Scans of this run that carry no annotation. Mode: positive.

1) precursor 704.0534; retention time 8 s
603.371; 3 / 644.012; 100 / 645.005; 17 / 646.048; 5 / 685.989; 4

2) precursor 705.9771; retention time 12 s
602.016; 4 / 644.010; 100 / 645.006; 18 / 705.979; 17

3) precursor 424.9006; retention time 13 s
80.948; 7 / 82.948; 6 / 90.977; 9 / 96.922; 18 / 112.896; 5 / 114.893; 11 / 164.034; 5 / 199.989; 13 / 222.868; 7 / 232.900; 18 / 238.842; 6 / 260.963; 5 / 287.953; 6 / 295.946; 5 / 309.043; 5 / 320.994; 10 / 326.965; 6 / 381.028; 100 / 381.973; 6 / 382.022; 7 / 386.959; 5 / 390.978; 6

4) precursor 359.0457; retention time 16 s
160.036; 2 / 178.016; 5 / 178.063; 2 / 180.910; 3 / 199.992; 4 / 204.027; 6 / 243.027; 2 / 255.036; 4 / 257.054; 2 / 269.051; 23 / 270.053; 3 / 271.071; 2 / 287.061; 4 / 301.010; 2 / 301.041; 11 / 313.009; 2 / 313.038; 4 / 315.051; 6 / 339.039; 2 / 341.027; 3 / 357.017; 2 / 359.046; 100

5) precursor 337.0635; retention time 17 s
103.984; 1 / 132.003; 4 / 138.051; 2 / 146.019; 2 / 160.035; 2 / 175.045; 3 / 178.010; 4 / 182.044; 1 / 203.079; 3 / 204.026; 11 / 204.078; 2 / 217.056; 2 / 221.055; 1 / 221.084; 1 / 233.051; 3 / 235.073; 1 / 247.065; 2 / 261.052; 1 / 277.035; 1 / 279.058; 11 / 293.069; 1 / 337.064; 100

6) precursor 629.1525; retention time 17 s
279.058; 3 / 315.080; 10 / 337.063; 100 / 338.066; 12 / 339.066; 3 / 629.151; 6

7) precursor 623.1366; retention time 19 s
225.055; 6 / 225.937; 3 / 227.925; 3 / 246.925; 4 / 269.934; 4 / 287.055; 13 / 292.931; 3 / 305.067; 7 / 331.048; 100 / 331.955; 3 / 332.055; 18 / 332.941; 3 / 333.057; 5 / 337.067; 4 / 349.056; 14 / 350.063; 4 / 393.972; 7 / 475.997; 4 / 477.993; 5 / 540.006; 21 / 558.012; 5 / 623.136; 43

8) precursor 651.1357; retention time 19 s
269.051; 6 / 301.037; 3 / 315.081; 100 / 316.083; 13 / 359.045; 61 / 360.050; 6 / 361.030; 4 / 651.135; 29

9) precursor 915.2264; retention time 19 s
287.055; 8 / 293.099; 11 / 315.083; 12 / 331.051; 100 / 332.053; 10 / 333.053; 7 / 337.062; 32 / 349.056; 9 / 623.135; 71 / 624.142; 16 / 625.141; 6 / 629.151; 9

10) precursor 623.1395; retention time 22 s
267.940; 5 / 287.056; 11 / 305.066; 6 / 331.049; 100 / 331.950; 8 / 332.052; 10 / 349.065; 10 / 351.960; 10 / 393.972; 11 / 413.981; 8 / 475.994; 12 / 477.989; 9 / 540.005; 36 / 541.012; 5 / 558.014; 16 / 623.133; 53

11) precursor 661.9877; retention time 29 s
122.016; 12 / 160.060; 11 / 269.052; 9 / 280.952; 10 / 315.071; 25 / 316.081; 39 / 334.157; 13 / 353.017; 10 / 353.951; 13 / 375.009; 22 / 381.027; 12 / 428.976; 10 / 448.704; 10 / 482.742; 10 / 488.936; 9 / 539.997; 14 / 545.086; 16 / 558.902; 9 / 622.033; 100 / 629.921; 10 / 659.927; 12 / 659.988; 58

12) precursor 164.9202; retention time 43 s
120.024; 7 / 120.080; 100 / 121.954; 5 / 141.981; 6 / 142.969; 3 / 149.058; 6 / 164.922; 18

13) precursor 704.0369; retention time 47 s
191.007; 5 / 492.713; 3 / 580.445; 5 / 643.951; 7 / 644.015; 100 / 645.012; 24 / 653.726; 4

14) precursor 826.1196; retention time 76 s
124.039; 10 / 133.983; 11 / 135.003; 7 / 145.006; 13 / 170.060; 7 / 175.032; 12 / 188.069; 16 / 205.095; 16 / 206.976; 13 / 227.076; 10 / 248.983; 9 / 408.806; 7 / 477.006; 8 / 587.197; 6 / 602.017; 10 / 622.028; 100 / 623.014; 18 / 624.703; 6 / 626.353; 12 / 644.009; 17 / 675.444; 6 / 792.779; 7

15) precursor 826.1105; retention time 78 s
188.076; 16 / 205.095; 26 / 455.980; 8 / 473.039; 11 / 500.786; 9 / 535.901; 6 / 542.711; 8 / 546.710; 9 / 622.027; 100 / 623.044; 6 / 624.058; 6 / 644.015; 11 / 663.813; 8 / 676.696; 6 / 690.802; 8 / 690.937; 10 / 715.920; 12 / 718.742; 9 / 726.843; 16 / 727.804; 9 / 747.990; 10 / 761.964; 7

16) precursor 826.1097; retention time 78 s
80.941; 6 / 104.991; 6 / 107.967; 6 / 188.063; 6 / 189.083; 7 / 203.055; 8 / 205.098; 29 / 206.104; 6 / 211.101; 10 / 243.851; 5 / 534.815; 6 / 556.792; 6 / 560.600; 8 / 608.845; 6 / 622.027; 100 / 623.985; 9 / 624.049; 13 / 646.931; 5 / 694.283; 9 / 733.824; 7 / 741.825; 7 / 793.160; 10

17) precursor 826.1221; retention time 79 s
188.024; 7 / 188.074; 19 / 203.052; 9 / 205.096; 11 / 206.103; 6 / 228.747; 9 / 413.978; 9 / 465.876; 6 / 540.011; 7 / 621.919; 6 / 621.971; 6 / 622.027; 100 / 622.087; 7 / 623.002; 10 / 623.043; 8 / 644.010; 11 / 665.978; 7 / 693.412; 7 / 719.338; 7 / 726.443; 5 / 746.997; 6 / 780.756; 7

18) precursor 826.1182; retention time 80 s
90.976; 7 / 144.083; 8 / 188.074; 11 / 202.214; 5 / 205.098; 23 / 277.213; 9 / 316.866; 5 / 375.976; 6 / 413.663; 5 / 558.026; 8 / 568.803; 5 / 621.881; 5 / 622.032; 100 / 623.020; 36 / 643.997; 13 / 656.966; 8 / 678.798; 5 / 711.339; 5 / 714.859; 5 / 758.911; 6 / 765.836; 5 / 812.652; 7

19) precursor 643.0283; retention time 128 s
322.870; 61 / 324.032; 37 / 362.918; 36 / 363.846; 100 / 371.929; 46 / 389.877; 29 / 406.819; 54 / 429.348; 66 / 512.749; 53 / 579.718; 51 / 583.931; 42 / 603.051; 44 / 636.245; 59 / 636.654; 31

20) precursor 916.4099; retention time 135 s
186.078; 33 / 204.085; 41 / 674.875; 17 / 693.843; 18 / 697.675; 19 / 758.012; 18 / 836.399; 16 / 837.011; 17 / 837.200; 18 / 840.666; 21 / 840.876; 17 / 846.435; 21 / 867.393; 25 / 867.555; 100 / 867.718; 34 / 867.899; 39 / 868.060; 70 / 868.585; 22 / 877.633; 25 / 879.434; 17 / 905.158; 21 / 916.400; 86

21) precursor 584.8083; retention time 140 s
141.105; 13 / 169.102; 17 / 195.119; 7 / 211.149; 6 / 226.949; 6 / 227.102; 8 / 272.969; 9 / 371.213; 8 / 403.707; 8 / 414.941; 6 / 434.736; 8 / 452.241; 26 / 500.767; 92 / 501.263; 53 / 501.767; 12 / 506.898; 11 / 536.773; 8 / 554.072; 8 / 556.309; 7 / 570.284; 9 / 579.301; 7 / 584.809; 100

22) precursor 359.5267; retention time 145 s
120.082; 100 / 157.092; 7 / 157.111; 19 / 159.100; 9 / 167.122; 13 / 175.122; 34 / 184.111; 17 / 210.127; 17 / 217.137; 16 / 221.124; 7 / 238.143; 9 / 245.132; 10 / 254.132; 8 / 254.163; 38 / 272.158; 15 / 300.147; 7 / 306.671; 8 / 318.138; 7 / 320.664; 12 / 322.190; 34 / 335.017; 8 / 354.204; 11

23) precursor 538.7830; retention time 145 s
143.052; 6 / 167.095; 10 / 185.065; 4 / 232.985; 5 / 239.122; 5 / 300.679; 9 / 309.207; 4 / 343.066; 6 / 348.095; 5 / 350.198; 7 / 362.971; 4 / 405.064; 6 / 406.969; 7 / 415.191; 8 / 480.219; 7 / 487.234; 6 / 507.278; 4 / 509.760; 6 / 529.766; 7 / 530.257; 7 / 537.276; 10 / 538.786; 100

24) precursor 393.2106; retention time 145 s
80.943; 5 / 148.062; 11 / 156.950; 8 / 179.004; 10 / 216.107; 6 / 305.015; 14 / 310.896; 8 / 331.183; 8 / 335.109; 12 / 347.181; 8 / 347.963; 10 / 376.241; 8 / 393.209; 100

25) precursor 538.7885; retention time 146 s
113.091; 12 / 177.102; 8 / 220.162; 13 / 288.833; 10 / 309.913; 7 / 324.906; 10 / 361.178; 6 / 407.214; 8 / 409.900; 6 / 419.244; 6 / 425.231; 9 / 441.206; 9 / 456.211; 4 / 478.164; 6 / 504.270; 9 / 509.257; 9 / 524.305; 10 / 525.302; 11 / 536.627; 5 / 538.787; 100

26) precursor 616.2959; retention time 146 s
187.073; 100 / 245.943; 44 / 274.100; 49 / 313.857; 36 / 325.935; 23 / 347.178; 24 / 369.708; 27 / 374.960; 27 / 397.187; 25 / 447.160; 24 / 478.263; 24 / 499.176; 31 / 519.262; 26 / 534.800; 44 / 536.300; 23 / 540.013; 28 / 558.036; 24 / 579.018; 26 / 608.839; 24 / 610.295; 39 / 610.958; 51 / 616.293; 81

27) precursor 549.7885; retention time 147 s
110.070; 13 / 140.079; 7 / 166.089; 6 / 175.120; 7 / 269.080; 8 / 279.125; 9 / 286.102; 7 / 288.116; 6 / 294.030; 7 / 296.148; 6 / 312.137; 7 / 324.154; 9 / 339.253; 6 / 345.001; 7 / 357.901; 7 / 364.022; 8 / 388.143; 6 / 408.728; 6 / 475.014; 7 / 537.765; 7 / 548.052; 7 / 549.787; 100

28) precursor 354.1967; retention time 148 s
120.082; 100 / 130.098; 18 / 155.082; 11 / 157.096; 13 / 166.135; 12 / 175.120; 35 / 194.098; 10 / 194.130; 31 / 195.113; 21 / 209.139; 12 / 210.127; 48 / 235.842; 14 / 237.134; 18 / 254.164; 26 / 262.989; 15 / 292.971; 14 / 293.015; 30 / 312.664; 10 / 321.675; 22 / 322.190; 24 / 344.998; 11 / 348.190; 12

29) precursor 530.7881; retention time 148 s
157.135; 23 / 158.133; 13 / 185.130; 14 / 197.128; 10 / 229.105; 9 / 286.172; 10 / 289.169; 11 / 312.673; 10 / 315.228; 12 / 328.130; 10 / 330.165; 13 / 359.184; 10 / 402.967; 9 / 417.271; 10 / 418.986; 9 / 431.972; 16 / 456.178; 10 / 491.215; 10 / 496.748; 9 / 514.246; 15 / 523.259; 16 / 530.789; 100

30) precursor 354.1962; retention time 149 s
114.089; 17 / 120.065; 18 / 120.082; 100 / 151.128; 20 / 162.087; 22 / 175.096; 18 / 175.121; 38 / 194.131; 28 / 210.120; 20 / 217.136; 39 / 218.103; 16 / 254.163; 43 / 264.161; 20 / 284.126; 16 / 286.017; 15 / 304.012; 16 / 312.214; 15 / 321.686; 26 / 322.173; 25 / 347.192; 15 / 348.184; 15 / 352.220; 25

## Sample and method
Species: Homo sapiens
Acquired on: maXis
Preparation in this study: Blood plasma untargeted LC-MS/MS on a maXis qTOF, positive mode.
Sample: time: 120 min after dosing; material: blood plasma; method: LC-MS/MS positive mode maXis; clinical group: before antibiotics; treatment: probe drugs (omeprazole, dextromethorphan, caffeine, midazolam)
Dataset: INN - Drug Metabolism Blood
